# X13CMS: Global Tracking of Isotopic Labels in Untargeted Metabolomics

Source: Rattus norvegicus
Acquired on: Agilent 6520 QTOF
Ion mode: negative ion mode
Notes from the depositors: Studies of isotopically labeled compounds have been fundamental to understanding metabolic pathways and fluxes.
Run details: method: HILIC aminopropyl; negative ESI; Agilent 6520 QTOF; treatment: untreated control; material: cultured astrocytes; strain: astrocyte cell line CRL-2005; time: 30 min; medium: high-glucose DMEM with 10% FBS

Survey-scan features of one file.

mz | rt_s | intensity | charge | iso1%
233.047 | 170 | 8.3e3 | - | -
103.017 | 170 | 6.2e3 | - | -
791.549 | 170 | 4.3e3 | - | -
473.220 | 172 | 4.9e3 | - | -
194.938 | 172 | 2.8e3 | - | -
816.565 | 173 | 6.1e3 | 1 | 55
695.305 | 173 | 5.3e3 | 1 | 52
819.576 | 174 | 5.3e3 | - | -
540.270 | 174 | 3.9e3 | - | -
845.595 | 174 | 3.2e3 | - | -
583.362 | 174 | 2.5e3 | - | -
255.024 | 174 | 2.4e3 | - | -
272.084 | 177 | 2.9e3 | - | -
233.049 | 178 | 5.7e3 | - | -
211.061 | 179 | 9.2e3 | - | -
553.262 | 179 | 2.9e3 | - | -
539.251 | 180 | 3.5e3 | - | -
176.983 | 181 | 4.5e3 | - | -
263.045 | 182 | 6.9e3 | - | -
525.241 | 183 | 3.4e3 | - | -
288.094 | 184 | 2.6e3 | - | -
287.092 | 185 | 7.3e3 | - | -
294.982 | 185 | 3.2e3 | - | -
311.290 | 185 | 9.4e3 | - | -
194.056 | 185 | 4.0e3 | - | -
241.085 | 186 | 3.8e3 | - | -
251.044 | 187 | 4.6e3 | - | -
84.010 | 187 | 2.8e3 | - | -
156.999 | 188 | 5.7e3 | - | -
243.026 | 188 | 3.7e3 | - | -
230.986 | 189 | 2.6e3 | - | -
212.065 | 189 | 2.5e3 | - | -
138.039 | 190 | 8.1e3 | - | -
305.096 | 190 | 3.9e3 | - | -
257.062 | 190 | 2.5e3 | - | -
324.086 | 190 | 2.4e3 | - | -
234.081 | 191 | 2.8e3 | - | -
273.089 | 193 | 9.2e3 | - | -
202.072 | 193 | 2.4e3 | - | -
152.060 | 195 | 5.6e3 | - | -
264.094 | 195 | 2.6e3 | - | -
325.082 | 195 | 2.6e3 | - | -
226.081 | 195 | 2.6e3 | - | -
246.077 | 195 | 2.4e3 | - | -
290.066 | 196 | 3.4e3 | - | -
298.153 | 197 | 8.7e3 | - | -
267.073 | 197 | 2.8e3 | - | -
275.101 | 197 | 2.6e3 | - | -
90.012 | 198 | 9.4e3 | - | -
299.146 | 199 | 3.4e3 | - | -
255.086 | 200 | 3.7e3 | - | -
180.993 | 200 | 2.4e3 | - | -
297.272 | 201 | 3.1e3 | - | -
324.085 | 201 | 2.7e3 | - | -
340.198 | 201 | 2.6e3 | - | -
244.984 | 202 | 6.5e3 | - | -
233.048 | 203 | 6.0e3 | - | -
74.025 | 205 | 5.6e3 | - | -
256.089 | 205 | 2.5e3 | - | -
118.042 | 207 | 1.0e4 | - | -
120.030 | 207 | 4.3e3 | - | -
267.068 | 207 | 3.0e3 | - | -
94.049 | 207 | 2.4e3 | - | -
174.042 | 208 | 3.4e3 | - | -
375.306 | 208 | 2.6e3 | - | -
195.082 | 209 | 1.1e4 | - | -
90.018 | 209 | 3.1e3 | - | -
375.128 | 211 | 4.0e3 | - | -
308.071 | 211 | 2.5e3 | - | -
276.067 | 213 | 7.1e3 | - | -
258.106 | 213 | 2.8e3 | - | -
202.069 | 213 | 2.3e3 | - | -
145.032 | 214 | 3.1e3 | - | -
136.053 | 214 | 2.5e3 | - | -
130.991 | 215 | 2.9e3 | - | -
202.072 | 216 | 2.8e3 | - | -
135.064 | 216 | 1.0e4 | - | -
194.987 | 216 | 9.9e3 | - | -
396.320 | 217 | 2.9e3 | - | -
497.336 | 219 | 4.2e3 | - | -
289.110 | 219 | 2.5e3 | - | -
288.103 | 221 | 4.7e3 | - | -
351.102 | 221 | 3.1e3 | - | -
90.021 | 221 | 2.8e3 | - | -
260.114 | 223 | 2.4e3 | - | -
209.066 | 224 | 1.1e4 | - | -
327.228 | 225 | 4.5e3 | - | -
309.276 | 225 | 4.1e3 | - | -
157.004 | 227 | 4.2e3 | - | -
99.006 | 228 | 4.1e3 | - | -
183.072 | 228 | 3.3e3 | - | -
329.253 | 229 | 3.0e3 | - | -
234.081 | 230 | 2.6e3 | - | -
283.109 | 231 | 3.5e3 | - | -
201.033 | 231 | 6.9e3 | - | -
233.050 | 231 | 6.6e3 | - | -
100.985 | 231 | 5.4e3 | - | -
307.261 | 231 | 4.0e3 | - | -
157.008 | 232 | 3.8e3 | - | -
365.261 | 233 | 4.7e3 | - | -
286.270 | 233 | 3.4e3 | - | -
56.996 | 234 | 5.6e3 | - | -
251.094 | 235 | 4.7e3 | - | -
433.312 | 235 | 3.7e3 | - | -
229.051 | 236 | 1.0e4 | - | -
567.529 | 236 | 1.0e4 | - | -
305.245 | 236 | 3.7e3 | - | -
230.996 | 237 | 5.8e3 | - | -
122.967 | 237 | 3.3e3 | - | -
188.938 | 238 | 2.4e3 | - | -
90.025 | 239 | 2.4e3 | - | -
249.044 | 240 | 4.0e3 | - | -
381.246 | 240 | 2.9e3 | - | -
157.007 | 241 | 3.2e3 | - | -
568.533 | 242 | 4.4e3 | - | -
495.329 | 242 | 4.0e3 | - | -
367.242 | 242 | 3.7e3 | - | -
183.070 | 242 | 3.0e3 | - | -
477.334 | 242 | 2.6e3 | - | -
163.059 | 243 | 8.9e3 | - | -
265.047 | 243 | 7.0e3 | - | -
248.987 | 243 | 3.0e3 | - | -
281.035 | 245 | 5.9e3 | - | -
509.344 | 246 | 4.2e3 | - | -
483.357 | 247 | 5.1e3 | - | -
227.075 | 248 | 2.9e3 | - | -
194.060 | 248 | 2.5e3 | - | -
234.079 | 248 | 2.4e3 | - | -
265.045 | 249 | 7.2e3 | - | -
325.071 | 249 | 4.0e3 | - | -
260.114 | 249 | 2.7e3 | - | -
303.229 | 250 | 5.8e3 | - | -
449.340 | 251 | 5.4e3 | - | -
527.327 | 251 | 4.8e3 | - | -
254.092 | 251 | 2.5e3 | - | -
255.028 | 251 | 2.4e3 | - | -
233.060 | 252 | 5.7e3 | - | -
431.072 | 253 | 8.5e3 | 1 | 26
270.249 | 253 | 6.3e3 | - | -
455.326 | 254 | 3.4e3 | - | -
304.088 | 254 | 2.8e3 | - | -
107.049 | 255 | 4.8e3 | - | -
163.005 | 256 | 5.2e3 | - | -
403.300 | 256 | 3.0e3 | - | -
189.003 | 257 | 6.0e3 | - | -
275.106 | 257 | 2.4e3 | - | -
201.047 | 258 | 4.9e3 | - | -
183.074 | 258 | 4.4e3 | - | -
268.233 | 258 | 3.0e3 | - | -
244.064 | 261 | 5.2e3 | - | -
226.083 | 261 | 4.8e3 | - | -
135.970 | 262 | 5.9e3 | - | -
499.297 | 262 | 4.2e3 | - | -
203.049 | 263 | 3.5e3 | - | -
113.018 | 264 | 9.9e3 | - | -
883.524 | 265 | 5.2e3 | 1 | 53
225.092 | 266 | 9.5e3 | - | -
203.000 | 267 | 7.8e3 | - | -
305.091 | 268 | 3.9e3 | - | -
887.551 | 269 | 3.0e3 | - | -
174.984 | 270 | 2.9e3 | - | -
421.310 | 271 | 4.8e3 | - | -
280.233 | 271 | 4.8e3 | - | -
258.239 | 272 | 3.9e3 | - | -
301.230 | 272 | 3.1e3 | - | -
286.101 | 274 | 4.7e3 | - | -
337.231 | 275 | 7.4e3 | - | -
481.313 | 276 | 6.5e3 | - | -
353.213 | 277 | 5.7e3 | - | -
467.299 | 277 | 5.0e3 | - | -
157.000 | 279 | 4.6e3 | - | -
233.067 | 280 | 4.9e3 | - | -
407.295 | 281 | 9.1e3 | - | -
884.528 | 282 | 2.7e3 | - | -
223.080 | 283 | 6.7e3 | - | -
886.542 | 285 | 3.6e3 | - | -
152.063 | 286 | 7.2e3 | - | -
457.272 | 287 | 5.3e3 | - | -
297.242 | 288 | 5.8e3 | - | -
201.037 | 289 | 1.0e4 | - | -
349.230 | 289 | 3.5e3 | - | -
273.066 | 289 | 2.8e3 | - | -
283.079 | 291 | 9.1e3 | - | -
421.289 | 291 | 2.4e3 | - | -
245.025 | 293 | 4.8e3 | - | -
249.159 | 293 | 3.4e3 | - | -
433.277 | 295 | 5.2e3 | - | -
269.126 | 296 | 4.8e3 | - | -
321.078 | 296 | 2.4e3 | - | -
171.027 | 297 | 5.7e3 | - | -
421.138 | 297 | 2.9e3 | - | -
258.058 | 298 | 4.8e3 | - | -
478.298 | 299 | 3.4e3 | - | -
485.304 | 299 | 3.1e3 | - | -
462.309 | 299 | 2.5e3 | - | -
887.552 | 300 | 3.6e3 | - | -
421.279 | 300 | 3.6e3 | - | -
222.093 | 300 | 2.5e3 | - | -
239.197 | 301 | 6.0e3 | - | -
477.305 | 301 | 5.6e3 | - | -
504.347 | 301 | 4.5e3 | - | -
429.221 | 301 | 4.4e3 | - | -
218.032 | 301 | 3.1e3 | - | -
365.141 | 301 | 2.9e3 | - | -
273.060 | 303 | 4.8e3 | - | -
75.009 | 303 | 4.7e3 | - | -
533.108 | 304 | 2.6e3 | - | -
461.306 | 305 | 7.0e3 | - | -
449.294 | 306 | 3.5e3 | - | -
353.208 | 306 | 3.1e3 | - | -
262.071 | 306 | 3.0e3 | - | -
833.508 | 306 | 2.7e3 | - | -
228.202 | 308 | 9.3e3 | - | -
373.149 | 308 | 6.2e3 | - | -
221.079 | 309 | 4.1e3 | - | -
233.075 | 310 | 3.9e3 | - | -
382.106 | 311 | 3.1e3 | - | -
293.048 | 312 | 9.0e3 | - | -
291.071 | 312 | 8.1e3 | - | -
628.194 | 313 | 9.0e3 | - | -
407.283 | 313 | 5.8e3 | - | -
251.095 | 313 | 3.6e3 | - | -
277.130 | 313 | 2.9e3 | - | -
299.255 | 314 | 2.8e3 | - | -
321.078 | 314 | 2.7e3 | - | -
264.082 | 314 | 2.6e3 | - | -
165.019 | 315 | 3.1e3 | - | -
177.039 | 316 | 4.0e3 | - | -
476.316 | 316 | 3.7e3 | - | -
484.173 | 316 | 3.6e3 | - | -
222.094 | 316 | 2.7e3 | - | -
225.183 | 318 | 3.8e3 | - | -
277.136 | 319 | 2.9e3 | - | -
282.019 | 320 | 3.3e3 | - | -
257.063 | 322 | 2.9e3 | - | -
298.114 | 323 | 5.8e3 | - | -
286.107 | 323 | 3.9e3 | - | -
183.026 | 323 | 2.9e3 | - | -
238.038 | 324 | 5.5e3 | - | -
481.294 | 326 | 2.4e3 | - | -
401.145 | 329 | 3.2e3 | - | -
165.020 | 329 | 2.8e3 | - | -
119.975 | 330 | 5.0e3 | - | -
884.528 | 330 | 2.6e3 | - | -
629.205 | 332 | 8.1e3 | 1 | 29
72.018 | 333 | 6.7e3 | - | -
401.152 | 333 | 3.3e3 | - | -
483.280 | 333 | 3.1e3 | - | -
262.073 | 333 | 2.9e3 | - | -
95.010 | 335 | 1.1e4 | - | -
115.037 | 335 | 4.1e3 | - | -
212.081 | 335 | 2.9e3 | - | -
269.133 | 336 | 6.6e3 | - | -
144.101 | 336 | 5.6e3 | - | -
509.288 | 337 | 4.9e3 | - | -
324.163 | 337 | 3.1e3 | - | -
213.183 | 337 | 7.2e3 | - | -
449.267 | 338 | 3.7e3 | - | -
303.229 | 338 | 2.9e3 | - | -
333.089 | 339 | 5.5e3 | - | -
477.302 | 340 | 3.1e3 | - | -
142.049 | 341 | 3.7e3 | - | -
477.206 | 342 | 7.3e3 | - | -
226.095 | 342 | 3.4e3 | - | -
401.072 | 343 | 2.9e3 | - | -
280.101 | 344 | 1.1e4 | - | -
297.143 | 344 | 7.4e3 | - | -
132.037 | 344 | 4.9e3 | - | -
293.173 | 345 | 3.3e3 | - | -
283.079 | 346 | 1.1e4 | - | -
176.090 | 346 | 7.7e3 | - | -
479.277 | 346 | 5.1e3 | - | -
383.107 | 347 | 4.2e3 | - | -
483.258 | 348 | 3.3e3 | - | -
437.301 | 350 | 7.8e3 | - | -
102.029 | 350 | 6.4e3 | - | -
223.054 | 350 | 4.9e3 | - | -
203.052 | 351 | 8.0e3 | - | -
299.198 | 351 | 6.4e3 | - | -
861.540 | 351 | 5.0e3 | - | -
219.043 | 351 | 5.0e3 | - | -
190.956 | 351 | 3.4e3 | - | -
222.094 | 351 | 3.3e3 | - | -
299.252 | 352 | 4.7e3 | - | -
363.143 | 352 | 4.0e3 | - | -
450.148 | 352 | 3.2e3 | - | -
244.083 | 352 | 8.6e3 | - | -
239.997 | 352 | 3.7e3 | - | -
156.005 | 354 | 3.7e3 | - | -
325.093 | 354 | 3.5e3 | - | -
97.029 | 354 | 3.2e3 | - | -
402.157 | 354 | 3.1e3 | - | -
199.168 | 355 | 9.3e3 | - | -
263.070 | 355 | 7.1e3 | - | -
124.990 | 355 | 2.6e3 | - | -
387.118 | 356 | 9.5e3 | - | -
43.020 | 356 | 5.5e3 | - | -
294.090 | 356 | 3.3e3 | - | -
389.130 | 356 | 3.1e3 | - | -
265.021 | 357 | 7.0e3 | - | -
633.212 | 357 | 3.3e3 | - | -
225.066 | 359 | 7.7e3 | - | -
347.109 | 359 | 5.3e3 | - | -
286.110 | 359 | 2.9e3 | - | -
312.986 | 360 | 3.3e3 | - | -
144.037 | 363 | 1.0e4 | - | -
125.023 | 364 | 1.0e4 | - | -
267.078 | 366 | 5.5e3 | - | -
483.272 | 366 | 3.5e3 | - | -
145.032 | 367 | 9.4e3 | - | -
305.116 | 367 | 4.0e3 | - | -
212.000 | 368 | 4.1e3 | - | -
240.078 | 369 | 9.7e3 | - | -
300.098 | 375 | 8.1e3 | - | -
223.049 | 379 | 1.1e4 | - | -
442.315 | 379 | 7.9e3 | - | -
291.040 | 379 | 7.5e3 | - | -
79.957 | 385 | 1.1e4 | - | -
885.539 | 386 | 1.0e4 | - | -
73.027 | 387 | 9.6e3 | - | -
351.175 | 389 | 1.2e4 | - | -
125.049 | 394 | 8.4e3 | - | -
634.163 | 401 | 8.8e3 | - | -
522.206 | 404 | 1.1e4 | - | -
73.023 | 405 | 8.2e3 | - | -
73.023 | 412 | 7.1e3 | - | -
112.984 | 417 | 7.6e3 | - | -
283.076 | 419 | 8.8e3 | - | -
272.063 | 422 | 1.1e4 | - | -
120.045 | 433 | 8.5e3 | - | -
223.049 | 434 | 9.3e3 | - | -
73.023 | 434 | 8.3e3 | - | -
289.100 | 446 | 1.1e4 | - | -
261.179 | 448 | 1.1e4 | - | -
335.089 | 448 | 8.8e3 | - | -
193.052 | 449 | 9.9e3 | - | -
73.023 | 452 | 8.5e3 | - | -
505.189 | 458 | 9.1e3 | - | -
352.101 | 462 | 8.7e3 | - | -
263.025 | 470 | 1.0e4 | - | -
124.006 | 478 | 9.6e3 | - | -
73.023 | 478 | 8.6e3 | - | -
240.079 | 489 | 9.4e3 | - | -
300.098 | 498 | 9.7e3 | - | -
240.079 | 502 | 1.0e4 | - | -
73.023 | 503 | 9.1e3 | - | -
104.035 | 504 | 1.1e4 | - | -
120.045 | 506 | 9.1e3 | - | -
125.050 | 508 | 9.8e3 | - | -
125.050 | 516 | 7.9e3 | - | -
263.998 | 519 | 1.1e4 | - | -
289.088 | 527 | 9.6e3 | - | -
367.135 | 529 | 7.2e3 | - | -
103.004 | 532 | 1.0e4 | - | -
117.043 | 534 | 1.0e4 | - | -
353.152 | 534 | 9.8e3 | - | -
348.145 | 534 | 6.2e3 | - | -
168.066 | 534 | 4.5e3 | - | -
367.127 | 535 | 6.8e3 | - | -
115.040 | 538 | 5.1e3 | - | -
519.175 | 538 | 4.5e3 | - | -
331.129 | 545 | 3.9e3 | - | -
281.075 | 550 | 4.2e3 | - | -
260.985 | 553 | 4.1e3 | - | -
354.126 | 556 | 4.8e3 | - | -
299.095 | 557 | 3.6e3 | - | -
103.055 | 559 | 1.1e4 | - | -
281.078 | 559 | 4.1e3 | - | -
299.100 | 560 | 3.4e3 | - | -
538.190 | 561 | 1.1e4 | - | -
247.092 | 562 | 6.9e3 | - | -
448.145 | 562 | 3.9e3 | - | -
392.162 | 564 | 3.2e3 | - | -
367.109 | 564 | 1.0e4 | - | -
391.134 | 564 | 2.9e3 | - | -
76.039 | 564 | 2.9e3 | - | -
226.074 | 565 | 3.3e3 | - | -
246.082 | 566 | 1.1e4 | - | -
448.146 | 566 | 4.3e3 | - | -
258.074 | 566 | 3.1e3 | - | -
559.196 | 567 | 4.9e3 | - | -
388.113 | 569 | 3.0e3 | - | -
169.069 | 569 | 2.6e3 | - | -
331.135 | 569 | 2.6e3 | - | -
333.101 | 570 | 1.1e4 | - | -
204.063 | 570 | 5.2e3 | - | -
539.193 | 570 | 3.8e3 | - | -
377.147 | 571 | 7.5e3 | - | -
323.106 | 571 | 3.2e3 | - | -
264.053 | 571 | 3.0e3 | - | -
87.019 | 571 | 2.9e3 | - | -
338.037 | 572 | 3.1e3 | - | -
435.140 | 573 | 6.1e3 | - | -
304.153 | 574 | 1.0e4 | - | -
280.085 | 575 | 5.3e3 | - | -
466.158 | 575 | 4.4e3 | - | -
177.037 | 576 | 2.6e3 | - | -
249.082 | 577 | 4.6e3 | - | -
476.174 | 577 | 4.1e3 | - | -
404.152 | 577 | 3.8e3 | - | -
